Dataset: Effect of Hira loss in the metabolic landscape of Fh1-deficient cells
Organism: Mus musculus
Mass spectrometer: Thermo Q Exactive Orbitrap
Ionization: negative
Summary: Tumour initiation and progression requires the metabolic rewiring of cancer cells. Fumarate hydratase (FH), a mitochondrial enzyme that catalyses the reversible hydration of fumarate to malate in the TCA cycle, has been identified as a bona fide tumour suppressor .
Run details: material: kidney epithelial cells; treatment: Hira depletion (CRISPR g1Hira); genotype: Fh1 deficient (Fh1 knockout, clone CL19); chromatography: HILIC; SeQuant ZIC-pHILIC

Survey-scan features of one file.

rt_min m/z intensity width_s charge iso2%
9.20 256.096 6.0e6 13 1 2
9.20 197.022 5.2e6 13 1 -
9.20 226.049 2.0e6 12 1 -
9.20 428.110 1.4e6 10 1 -
9.20 230.020 1.1e6 13 1 -
9.26 169.099 1.6e6 29 1 -
9.30 154.062 1.9e7 29 1 -
9.31 101.061 2.2e6 6 - -
9.33 91.022 1.8e6 110 - -
9.35 161.057 1.1e6 14 1 -
9.37 140.072 2.8e6 26 - -
9.39 215.033 3.2e6 5 - -
9.39 139.007 2.2e6 8 - -
9.39 96.970 1.4e6 24 - -
9.43 94.981 4.3e6 34 - -
9.43 108.013 4.1e6 12 - -
9.43 101.061 2.1e6 17 - -
9.45 281.978 4.1e6 13 - -
9.47 139.007 2.5e6 25 - -
9.55 172.958 2.0e6 12 - -
9.59 231.099 1.2e6 14 1 -
9.61 127.051 1.4e6 3 - -
9.64 128.036 4.4e6 6 - -
9.70 101.061 2.2e6 13 - -
9.72 291.132 5.0e6 14 1 2
9.72 157.124 1.9e6 25 - -
9.72 145.055 1.7e6 7 - -
9.72 167.044 1.4e6 15 - -
9.76 145.062 3.4e8 13 1 1
9.76 146.065 1.9e7 13 1 -
9.76 127.052 1.5e7 14 1 -
9.76 128.036 7.7e6 12 1 -
9.76 125.036 1.8e6 9 1 -
9.76 91.022 1.8e6 13 - -
9.78 356.151 4.0e6 15 - -
9.78 313.114 3.7e6 14 - -
9.80 146.059 2.4e6 13 1 -
9.82 94.981 3.7e6 11 - -
9.84 147.030 1.8e6 5 - -
9.85 487.179 1.3e6 9 1 -
9.85 96.970 1.1e6 43 - -
9.87 115.077 2.4e6 46 - -
9.89 131.046 7.5e6 12 1 -
9.89 101.061 2.2e6 10 - -
9.91 157.124 1.9e6 8 - -
9.93 319.028 4.2e6 21 - -
10.05 94.981 4.3e6 17 - -
10.07 104.035 2.9e6 3 - -
10.09 172.958 2.6e6 12 - -
10.09 143.108 1.7e6 20 - -
10.09 74.024 1.5e6 3 - -
10.11 94.981 5.1e6 32 - -
10.11 140.072 3.2e6 40 - -
10.11 249.056 1.4e6 12 1 6
10.13 104.035 2.6e7 3 - -
10.16 74.025 4.1e6 10 1 -
10.16 157.051 1.5e6 99 1 -
10.16 173.046 1.1e6 81 1 -
10.18 278.001 9.2e6 10 - -
10.18 139.007 4.6e6 29 1 -
10.18 72.009 1.3e6 9 - -
10.18 238.109 1.2e6 166 - -
10.20 104.035 6.1e7 7 1 1
10.22 157.124 1.9e6 17 - -
10.24 101.061 2.0e6 16 - -
10.24 91.022 1.9e6 124 - -
10.26 170.997 4.8e6 30 1 5
10.26 89.024 1.3e6 17 - -
10.34 101.061 2.0e6 8 - -
10.34 346.057 1.2e6 16 1 -
10.40 214.049 1.6e7 12 1 1
10.40 521.134 2.0e6 10 1 -
10.40 613.162 1.5e6 16 1 12
10.40 102.056 1.4e6 9 - -
10.41 306.077 1.2e8 22 1 4
10.41 152.535 1.4e6 17 2 -
10.43 540.055 1.3e6 18 1 -
10.45 662.104 3.3e6 20 1 5
10.45 121.030 1.1e6 393 - -
10.47 146.046 7.4e7 12 1 1
10.47 102.056 2.2e6 9 1 -
10.47 101.061 2.1e6 8 - -
10.47 157.124 1.9e6 25 - -
10.47 143.108 1.7e6 22 - -
10.49 128.036 5.9e6 12 1 -
10.49 93.035 1.1e6 60 - -
10.61 231.063 1.8e7 9 1 1
10.61 101.061 2.1e6 21 - -
10.63 143.108 1.8e6 45 - -
10.67 302.100 2.2e6 10 1 2
10.70 261.073 2.5e7 9 1 2
10.72 115.077 2.4e6 307 - -
10.72 304.116 1.1e6 9 1 -
10.74 93.035 1.1e6 12 - -
10.84 132.030 3.4e7 13 1 1
10.84 273.039 2.0e6 10 1 -
10.88 96.970 1.1e7 7 - -
10.94 244.060 1.3e7 22 1 1
10.94 182.059 8.8e6 22 1 -
10.94 78.959 1.6e6 13 - -
